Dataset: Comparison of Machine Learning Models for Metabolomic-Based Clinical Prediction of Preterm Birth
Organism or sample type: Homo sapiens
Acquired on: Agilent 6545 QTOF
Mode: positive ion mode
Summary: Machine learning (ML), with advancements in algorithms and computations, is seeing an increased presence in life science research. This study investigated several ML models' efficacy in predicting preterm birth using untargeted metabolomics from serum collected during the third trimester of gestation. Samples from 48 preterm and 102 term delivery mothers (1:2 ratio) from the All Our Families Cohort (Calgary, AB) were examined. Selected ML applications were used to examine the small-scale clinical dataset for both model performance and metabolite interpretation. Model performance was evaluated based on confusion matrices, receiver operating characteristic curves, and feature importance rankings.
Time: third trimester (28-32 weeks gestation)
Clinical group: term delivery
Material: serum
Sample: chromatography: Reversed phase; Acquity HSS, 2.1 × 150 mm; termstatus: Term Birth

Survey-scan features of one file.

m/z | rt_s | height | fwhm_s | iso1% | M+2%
572.862 | 296 | 5.3e2 | 15 | - | -
583.853 | 296 | 5.1e2 | 13 | - | -
683.426 | 296 | 4.8e2 | 16 | - | -
340.178 | 296 | 1.4e3 | 3 | 32 | -
920.538 | 296 | 6.4e2 | 11 | - | -
865.005 | 296 | 5.3e2 | 13 | - | -
844.491 | 296 | 4.8e2 | 26 | - | -
594.844 | 297 | 1.1e3 | 15 | - | -
657.371 | 297 | 7.7e2 | 4 | 51 | -
627.894 | 297 | 5.8e2 | 14 | - | -
948.550 | 297 | 5.1e2 | 18 | 85 | -
329.185 | 297 | 4.8e2 | 4 | - | -
802.479 | 297 | 5.3e2 | 26 | - | -
435.219 | 297 | 4.4e2 | 5 | - | -
976.071 | 297 | 4.3e2 | 11 | - | -
805.483 | 297 | 4.1e2 | 12 | - | -
109.064 | 297 | 1.9e3 | 4 | - | -
649.877 | 297 | 1.4e3 | 14 | 85 | -
921.040 | 297 | 5.5e2 | 13 | 81 | -
256.124 | 297 | 4.9e2 | 6 | - | -
490.321 | 298 | 2.0e3 | 3 | 21 | -
288.033 | 298 | 1.2e3 | 3 | - | -
636.371 | 298 | 6.2e2 | 21 | - | -
628.395 | 298 | 4.6e2 | 14 | - | -
275.125 | 298 | 4.6e2 | 7 | - | -
140.094 | 298 | 2.1e3 | 3 | - | -
705.412 | 298 | 1.5e3 | 15 | 47 | -
329.156 | 298 | 1.3e3 | 4 | - | -
183.101 | 298 | 9.4e2 | 3 | - | -
238.143 | 298 | 6.7e2 | 4 | - | -
976.573 | 298 | 6.4e2 | 12 | - | -
295.151 | 298 | 4.8e2 | 13 | - | -
279.181 | 298 | 2.7e3 | 3 | 16 | -
169.086 | 298 | 1.9e3 | 4 | - | -
265.104 | 298 | 1.1e3 | 6 | - | -
359.166 | 298 | 8.2e2 | 3 | - | -
572.360 | 298 | 7.4e2 | 14 | - | -
140.596 | 298 | 4.8e2 | 2 | - | -
601.351 | 298 | 4.7e2 | 17 | - | -
186.112 | 298 | 4.2e2 | 3 | - | -
465.266 | 299 | 9.8e2 | 6 | - | -
210.110 | 299 | 8.8e2 | 3 | - | -
654.382 | 299 | 4.3e2 | 28 | - | -
165.089 | 299 | 1.6e3 | 4 | - | -
220.094 | 299 | 4.0e2 | 2 | - | -
814.482 | 299 | 7.6e2 | 14 | 55 | -
566.330 | 299 | 5.4e2 | 4 | - | -
638.886 | 299 | 5.0e2 | 17 | - | -
873.513 | 299 | 4.5e2 | 25 | - | -
382.187 | 299 | 4.2e2 | 2 | - | -
761.448 | 300 | 1.5e3 | 15 | 53 | -
179.065 | 300 | 1.1e3 | 4 | - | -
281.099 | 300 | 9.3e2 | 5 | - | -
817.482 | 300 | 9.0e2 | 13 | 36 | -
271.115 | 300 | 1.8e3 | 5 | - | -
196.095 | 300 | 1.0e3 | 4 | - | -
692.411 | 300 | 4.8e2 | 24 | - | -
69.994 | 300 | 4.7e2 | 51 | - | -
231.122 | 300 | 4.2e2 | 2 | - | -
207.099 | 301 | 2.3e3 | 4 | - | -
760.945 | 301 | 1.5e3 | 14 | 53 | -
705.912 | 301 | 1.3e3 | 14 | - | -
860.509 | 301 | 4.4e2 | 22 | - | -
816.980 | 301 | 1.4e3 | 14 | - | -
175.073 | 301 | 1.2e3 | 3 | - | -
712.418 | 301 | 5.7e2 | 16 | 77 | -
691.413 | 301 | 6.4e2 | 20 | - | -
656.884 | 301 | 4.3e2 | 19 | - | -
824.481 | 301 | 4.2e2 | 29 | - | -
483.292 | 301 | 4.1e2 | 4 | - | -
219.063 | 302 | 9.6e2 | 3 | - | -
213.110 | 302 | 8.4e2 | 6 | - | -
372.225 | 302 | 7.3e2 | 3 | - | -
762.452 | 302 | 4.0e2 | 17 | - | -
872.515 | 302 | 1.6e3 | 14 | - | -
105.033 | 302 | 1.5e3 | 3 | - | -
362.190 | 302 | 1.3e3 | 3 | 43 | -
701.393 | 302 | 4.1e2 | 3 | - | -
816.480 | 302 | 1.8e3 | 13 | - | -
131.002 | 302 | 5.6e2 | 10 | - | -
281.033 | 302 | 4.5e2 | 3 | - | -
880.515 | 302 | 4.2e2 | 22 | - | -
153.091 | 303 | 2.3e3 | 3 | - | -
125.541 | 303 | 7.3e2 | 4 | - | -
138.531 | 303 | 4.3e2 | 2 | - | -
171.101 | 303 | 8.9e2 | 8 | - | -
873.015 | 303 | 8.6e2 | 11 | - | -
188.128 | 303 | 7.2e2 | 4 | - | -
155.070 | 303 | 6.6e2 | 5 | - | -
167.038 | 303 | 4.5e2 | 3 | - | -
257.099 | 303 | 1.2e3 | 4 | - | -
114.092 | 303 | 7.8e2 | 4 | - | -
361.182 | 303 | 7.7e2 | 8 | - | -
181.084 | 303 | 4.4e2 | 3 | - | -
774.456 | 303 | 4.1e2 | 4 | - | -
879.521 | 304 | 5.9e2 | 17 | - | -
219.099 | 304 | 1.5e3 | 3 | - | -
215.127 | 304 | 9.8e2 | 4 | - | -
299.146 | 304 | 4.5e2 | 21 | - | -
694.417 | 304 | 4.0e2 | 18 | - | -
247.094 | 304 | 2.5e3 | 3 | - | -
747.438 | 304 | 5.1e2 | 25 | - | -
858.504 | 304 | 4.6e2 | 23 | - | -
199.094 | 305 | 2.5e3 | 3 | - | -
872.012 | 305 | 1.4e3 | 13 | - | -
767.952 | 305 | 4.8e2 | 17 | 120 | -
386.273 | 305 | 4.0e2 | 3 | - | -
534.347 | 305 | 7.2e2 | 3 | - | -
823.485 | 305 | 6.3e2 | 15 | 77 | -
263.086 | 305 | 4.3e2 | 2 | - | -
983.582 | 305 | 1.5e3 | 13 | 60 | -
927.548 | 305 | 1.4e3 | 13 | 97 | -
925.548 | 305 | 5.5e2 | 19 | - | -
935.550 | 305 | 4.6e2 | 26 | - | -
149.552 | 305 | 4.1e2 | 2 | - | -
177.089 | 306 | 2.3e3 | 3 | - | -
124.557 | 306 | 8.8e2 | 6 | - | -
317.156 | 306 | 7.1e2 | 3 | - | -
104.044 | 306 | 6.0e2 | 7 | - | -
991.582 | 306 | 4.4e2 | 22 | - | -
509.291 | 306 | 7.5e2 | 6 | - | -
199.131 | 306 | 4.7e2 | 4 | - | -
879.019 | 306 | 4.6e2 | 18 | - | -
984.582 | 306 | 5.6e2 | 15 | - | -
969.570 | 306 | 4.9e2 | 21 | - | -
189.089 | 307 | 2.3e3 | 3 | - | -
145.070 | 307 | 2.3e3 | 7 | - | -
267.994 | 307 | 5.8e2 | 5 | - | -
213.146 | 307 | 2.0e3 | 4 | - | -
384.203 | 307 | 9.3e2 | 3 | - | -
991.086 | 307 | 4.4e2 | 14 | - | -
232.986 | 308 | 1.4e3 | 6 | - | -
983.080 | 308 | 1.1e3 | 12 | - | -
261.071 | 308 | 4.7e2 | 3 | - | -
167.039 | 308 | 4.1e2 | 3 | - | -
239.089 | 308 | 2.6e3 | 4 | - | -
287.146 | 308 | 1.1e3 | 20 | - | -
125.096 | 308 | 6.9e2 | 9 | - | -
934.552 | 308 | 5.6e2 | 19 | - | -
483.293 | 309 | 7.3e2 | 4 | - | -
300.217 | 309 | 9.2e2 | 3 | - | -
935.055 | 310 | 5.0e2 | 14 | - | -
251.088 | 310 | 2.0e3 | 3 | - | -
247.094 | 310 | 1.7e3 | 4 | - | -
990.086 | 310 | 4.4e2 | 16 | 138 | -
157.134 | 310 | 7.9e2 | 3 | - | -
266.002 | 310 | 4.2e2 | 3 | - | -
269.099 | 311 | 2.0e3 | 4 | 13 | -
249.109 | 312 | 1.8e3 | 7 | 21 | -
583.328 | 312 | 1.3e3 | 3 | 26 | -
271.061 | 312 | 1.1e3 | 3 | - | -
150.091 | 312 | 1.0e3 | 5 | - | -
240.121 | 312 | 9.0e2 | 3 | - | -
405.209 | 312 | 6.9e2 | 7 | - | -
608.375 | 312 | 4.0e2 | 3 | - | -
406.215 | 312 | 9.0e2 | 3 | - | -
131.085 | 312 | 6.9e2 | 3 | - | -
164.105 | 313 | 1.3e3 | 3 | - | -
212.063 | 313 | 9.3e2 | 3 | - | -
107.513 | 313 | 6.1e2 | 4 | - | -
553.318 | 313 | 4.0e2 | 4 | - | -
210.112 | 313 | 5.3e2 | 3 | - | -
135.044 | 314 | 9.8e2 | 3 | - | -
135.081 | 314 | 4.3e2 | 4 | - | -
263.125 | 314 | 1.5e3 | 3 | - | -
194.117 | 314 | 7.2e2 | 4 | - | -
167.107 | 314 | 5.6e2 | 12 | - | -
959.568 | 314 | 5.1e2 | 14 | - | -
291.112 | 315 | 2.0e3 | 10 | - | -
217.107 | 315 | 7.1e2 | 5 | - | -
436.258 | 315 | 6.1e2 | 7 | - | -
209.115 | 316 | 1.6e3 | 13 | - | -
698.784 | 316 | 1.4e3 | 4 | 69 | -
720.766 | 316 | 1.3e3 | 3 | 71 | -
123.057 | 316 | 9.5e2 | 9 | - | -
211.132 | 316 | 5.4e2 | 14 | - | -
283.115 | 316 | 2.1e3 | 4 | - | -
207.159 | 316 | 1.8e3 | 11 | - | -
717.758 | 316 | 1.3e3 | 4 | 83 | -
317.193 | 316 | 1.9e3 | 9 | 17 | -
709.775 | 316 | 1.7e3 | 4 | 81 | -
316.172 | 316 | 9.5e2 | 6 | - | -
299.182 | 316 | 7.5e2 | 7 | - | -
996.589 | 316 | 4.6e2 | 16 | 78 | -
725.743 | 316 | 4.3e2 | 2 | - | -
243.120 | 317 | 9.1e2 | 7 | - | -
428.230 | 317 | 7.0e2 | 3 | - | -
123.081 | 317 | 4.6e2 | 3 | - | -
386.240 | 317 | 7.9e2 | 5 | - | -
222.110 | 317 | 7.6e2 | 4 | - | -
241.141 | 317 | 4.6e2 | 17 | - | -
295.151 | 318 | 2.4e3 | 12 | - | -
297.130 | 318 | 2.2e3 | 4 | - | -
206.115 | 318 | 1.3e3 | 4 | - | -
321.130 | 318 | 1.0e3 | 11 | - | -
497.308 | 318 | 6.2e2 | 7 | - | -
231.158 | 318 | 2.6e3 | 3 | 12 | -
208.131 | 318 | 2.3e3 | 5 | - | -
139.112 | 318 | 5.0e2 | 6 | - | -
253.105 | 319 | 2.3e3 | 6 | 13 | -
186.149 | 319 | 6.4e2 | 6 | - | -
144.062 | 319 | 6.9e2 | 3 | - | -
91.504 | 319 | 4.6e2 | 34 | - | -
296.154 | 319 | 4.1e2 | 9 | - | -
329.156 | 320 | 1.0e3 | 8 | - | -
184.206 | 320 | 4.4e2 | 3 | - | -
223.094 | 321 | 2.7e3 | 9 | - | -
288.126 | 321 | 4.8e2 | 3 | - | -
479.281 | 321 | 2.2e3 | 7 | 23 | -
267.157 | 321 | 1.5e3 | 4 | - | -
450.242 | 321 | 6.5e2 | 4 | - | -
327.177 | 321 | 6.0e2 | 11 | - | -
231.023 | 321 | 2.8e3 | 3 | - | -
197.079 | 321 | 1.1e3 | 4 | - | -
265.104 | 321 | 7.8e2 | 8 | - | -
146.980 | 321 | 4.5e2 | 47 | - | -
221.115 | 322 | 2.9e3 | 5 | - | -
449.234 | 322 | 5.7e2 | 8 | - | -
245.114 | 322 | 6.2e2 | 4 | - | -
250.075 | 322 | 4.3e2 | 8 | - | -
325.125 | 323 | 1.8e3 | 3 | - | -
249.109 | 323 | 1.6e3 | 6 | - | -
163.073 | 323 | 7.5e2 | 4 | - | -
275.088 | 323 | 4.6e2 | 4 | - | -
719.444 | 323 | 4.2e2 | 3 | - | -
608.377 | 323 | 4.2e2 | 3 | - | -
125.541 | 323 | 1.9e3 | 11 | - | -
385.158 | 323 | 4.9e2 | 6 | - | -
222.117 | 323 | 4.1e2 | 3 | - | -
209.049 | 324 | 1.6e3 | 10 | - | -
167.038 | 324 | 7.2e2 | 10 | - | -
266.047 | 324 | 7.0e2 | 8 | - | -
362.222 | 324 | 5.7e2 | 9 | - | -
96.023 | 324 | 5.1e2 | 6 | - | -
207.099 | 325 | 2.5e3 | 4 | - | -
153.091 | 325 | 1.7e3 | 11 | - | -
272.185 | 325 | 1.2e3 | 3 | - | -
197.117 | 325 | 1.4e3 | 3 | - | -
311.146 | 325 | 7.2e2 | 7 | - | -
208.065 | 325 | 4.5e2 | 9 | - | -
619.750 | 326 | 1.4e3 | 4 | 21 | -
171.101 | 326 | 1.3e3 | 12 | - | -
213.121 | 326 | 1.0e3 | 4 | - | -
179.106 | 326 | 4.5e2 | 14 | - | -
190.076 | 326 | 4.3e2 | 5 | - | -
638.724 | 326 | 1.3e3 | 4 | 65 | -
125.096 | 326 | 8.7e2 | 12 | - | -
183.101 | 326 | 7.7e2 | 4 | - | -
630.741 | 326 | 7.0e2 | 4 | 85 | -
331.172 | 326 | 4.1e2 | 11 | - | -
620.252 | 327 | 9.9e2 | 3 | - | -
107.070 | 327 | 9.2e2 | 3 | - | -
286.201 | 327 | 9.7e2 | 4 | - | -
101.044 | 327 | 7.0e2 | 3 | - | -
123.091 | 328 | 4.5e2 | 36 | - | -
121.557 | 328 | 4.5e2 | 3 | - | -
523.307 | 328 | 1.2e3 | 7 | 25 | -
247.088 | 328 | 1.0e3 | 3 | - | -
142.976 | 328 | 4.1e2 | 46 | - | -
493.261 | 328 | 4.1e2 | 6 | - | -
425.300 | 328 | 1.7e3 | 3 | 21 | -
221.079 | 328 | 1.3e3 | 5 | - | -
373.182 | 328 | 1.1e3 | 4 | - | -
494.268 | 328 | 5.4e2 | 3 | - | -
145.017 | 328 | 5.3e2 | 3 | - | -
183.082 | 329 | 4.5e2 | 5 | - | -
279.120 | 329 | 1.9e3 | 9 | - | -
223.169 | 329 | 1.1e3 | 4 | - | -
283.115 | 329 | 1.0e3 | 5 | - | -
123.081 | 329 | 1.8e3 | 4 | - | -
213.050 | 329 | 6.1e2 | 4 | - | -
227.161 | 329 | 4.1e2 | 2 | - | -
287.146 | 330 | 2.6e3 | 4 | 15 | -
386.239 | 330 | 5.1e2 | 3 | - | -
241.204 | 330 | 1.5e3 | 4 | 48 | -
109.064 | 330 | 4.4e2 | 6 | - | -
343.172 | 330 | 2.0e3 | 4 | 19 | -
182.190 | 330 | 8.9e2 | 4 | - | -
291.180 | 330 | 4.5e2 | 2 | - | -
273.169 | 330 | 2.5e3 | 4 | 14 | -
165.067 | 330 | 5.2e2 | 3 | - | -
134.547 | 331 | 2.0e3 | 3 | - | -
284.057 | 331 | 8.2e2 | 3 | - | -
309.166 | 331 | 5.3e2 | 16 | - | -
283.050 | 331 | 4.7e2 | 2 | - | -
255.057 | 331 | 4.2e2 | 2 | - | -
180.032 | 331 | 4.1e2 | 2 | - | -
233.076 | 331 | 1.7e3 | 3 | - | -
211.094 | 331 | 1.5e3 | 4 | - | -
227.059 | 331 | 1.5e3 | 3 | - | -
281.135 | 331 | 1.1e3 | 8 | - | -
197.079 | 331 | 8.6e2 | 4 | - | -
139.007 | 331 | 7.0e2 | 3 | - | -
268.085 | 331 | 6.3e2 | 3 | - | -
406.248 | 331 | 8.0e2 | 9 | - | -
214.143 | 331 | 6.6e2 | 3 | - | -
247.093 | 331 | 5.3e2 | 6 | - | -
497.308 | 332 | 5.4e2 | 5 | - | -
299.182 | 332 | 6.6e2 | 12 | - | -
215.127 | 332 | 1.5e3 | 4 | - | -
277.103 | 332 | 9.9e2 | 4 | - | -
233.138 | 332 | 8.2e2 | 3 | - | -
516.282 | 332 | 4.3e2 | 3 | - | -
156.559 | 333 | 7.2e2 | 3 | - | -
327.177 | 333 | 4.2e2 | 10 | - | -
567.333 | 333 | 7.6e2 | 6 | - | -
375.197 | 333 | 4.7e2 | 9 | - | -
154.123 | 334 | 7.9e2 | 3 | - | -
225.146 | 334 | 6.7e2 | 5 | - | -
235.154 | 334 | 1.7e3 | 7 | - | -
259.141 | 334 | 1.7e3 | 6 | - | -
335.119 | 334 | 1.3e3 | 4 | 18 | -
160.991 | 335 | 1.9e3 | 3 | - | -
202.017 | 335 | 1.2e3 | 3 | - | -
217.990 | 335 | 1.0e3 | 3 | - | -
208.035 | 335 | 7.4e2 | 3 | - | -
234.993 | 335 | 4.6e2 | 3 | - | -
241.104 | 335 | 2.8e3 | 5 | 18 | -
283.151 | 335 | 1.7e3 | 5 | 22 | -
137.054 | 335 | 6.0e2 | 6 | - | -
323.145 | 335 | 4.1e2 | 15 | - | -
239.126 | 335 | 1.4e3 | 5 | - | -
262.987 | 335 | 5.5e2 | 3 | - | -
159.065 | 335 | 4.4e2 | 3 | - | -
101.060 | 336 | 1.4e3 | 7 | - | -
90.507 | 336 | 9.6e2 | 148 | - | -
197.115 | 336 | 1.1e3 | 5 | - | -
252.180 | 336 | 4.3e2 | 6 | - | -
267.120 | 337 | 2.1e3 | 12 | - | -
351.111 | 337 | 5.3e2 | 3 | - | -
205.084 | 337 | 2.2e3 | 10 | - | -
208.131 | 337 | 6.0e2 | 6 | - | -
444.316 | 337 | 4.1e2 | 7 | - | -
172.028 | 338 | 2.1e3 | 4 | - | -
71.086 | 338 | 1.1e3 | 4 | - | -
161.065 | 338 | 9.9e2 | 4 | - | -
245.174 | 338 | 9.0e2 | 3 | - | -
112.991 | 338 | 6.4e2 | 5 | - | -
156.068 | 338 | 5.3e2 | 4 | - | -
403.229 | 338 | 4.3e2 | 7 | - | -
244.155 | 338 | 4.2e2 | 4 | - | -
345.187 | 338 | 6.6e2 | 13 | - | -
202.113 | 338 | 6.4e2 | 3 | - | -
117.091 | 338 | 6.1e2 | 3 | - | -
238.142 | 338 | 5.4e2 | 3 | - | -
296.155 | 338 | 5.2e2 | 2 | - | -
86.518 | 338 | 5.0e2 | 5 | - | -
611.359 | 338 | 4.9e2 | 7 | - | -
247.090 | 338 | 4.0e2 | 4 | - | -
99.080 | 338 | 2.8e3 | 4 | - | -
217.081 | 338 | 2.1e3 | 3 | - | -
292.070 | 338 | 1.7e3 | 4 | - | -
235.093 | 338 | 1.6e3 | 5 | - | -
218.087 | 338 | 1.3e3 | 3 | - | -
465.200 | 338 | 1.2e3 | 3 | - | -
285.066 | 338 | 1.0e3 | 4 | - | -
281.099 | 338 | 9.5e2 | 8 | - | -
136.056 | 338 | 7.2e2 | 4 | - | -
434.158 | 338 | 7.1e2 | 2 | - | -
291.051 | 338 | 6.7e2 | 3 | - | -
209.079 | 338 | 5.2e2 | 7 | - | -
482.189 | 338 | 4.4e2 | 2 | - | -
343.067 | 338 | 4.3e2 | 3 | - | -
212.099 | 338 | 4.3e2 | 1 | - | -
211.132 | 338 | 4.2e2 | 6 | - | -
307.151 | 339 | 8.3e2 | 6 | - | -
201.096 | 339 | 6.9e2 | 3 | - | -
127.111 | 339 | 6.3e2 | 4 | - | -
155.107 | 339 | 4.2e2 | 5 | - | -
198.073 | 339 | 4.0e2 | 3 | - | -
199.094 | 339 | 4.0e2 | 9 | - | -
109.101 | 339 | 1.1e3 | 5 | - | -
126.549 | 339 | 4.9e2 | 9 | - | -
105.033 | 339 | 5.6e2 | 5 | - | -
275.101 | 340 | 2.5e3 | 3 | - | -
299.146 | 340 | 5.5e2 | 11 | - | -
303.119 | 340 | 4.2e2 | 2 | - | -
177.089 | 340 | 1.7e3 | 4 | - | -
186.221 | 340 | 1.3e3 | 4 | - | -
184.206 | 340 | 8.8e2 | 3 | - | -
191.031 | 340 | 6.4e2 | 4 | - | -
273.120 | 340 | 5.9e2 | 3 | - | -
167.117 | 340 | 8.2e2 | 5 | - | -
234.112 | 341 | 1.4e3 | 4 | - | -
188.107 | 341 | 4.3e2 | 2 | - | -
235.130 | 341 | 6.5e2 | 4 | - | -
419.224 | 341 | 5.6e2 | 9 | - | -
122.097 | 341 | 5.5e2 | 10 | - | -
220.131 | 342 | 8.1e2 | 4 | - | -
139.112 | 342 | 4.6e2 | 8 | - | -
181.120 | 342 | 8.2e2 | 4 | - | -
142.122 | 342 | 6.8e2 | 6 | - | -
269.136 | 343 | 2.4e3 | 6 | - | -
475.207 | 343 | 6.4e2 | 4 | - | -
493.297 | 343 | 2.7e3 | 8 | 23 | -
267.157 | 343 | 9.8e2 | 4 | - | -
207.159 | 344 | 1.6e3 | 3 | - | -
333.144 | 344 | 2.1e3 | 4 | 15 | -
247.154 | 344 | 5.9e2 | 3 | - | -
280.164 | 344 | 5.8e2 | 3 | - | -
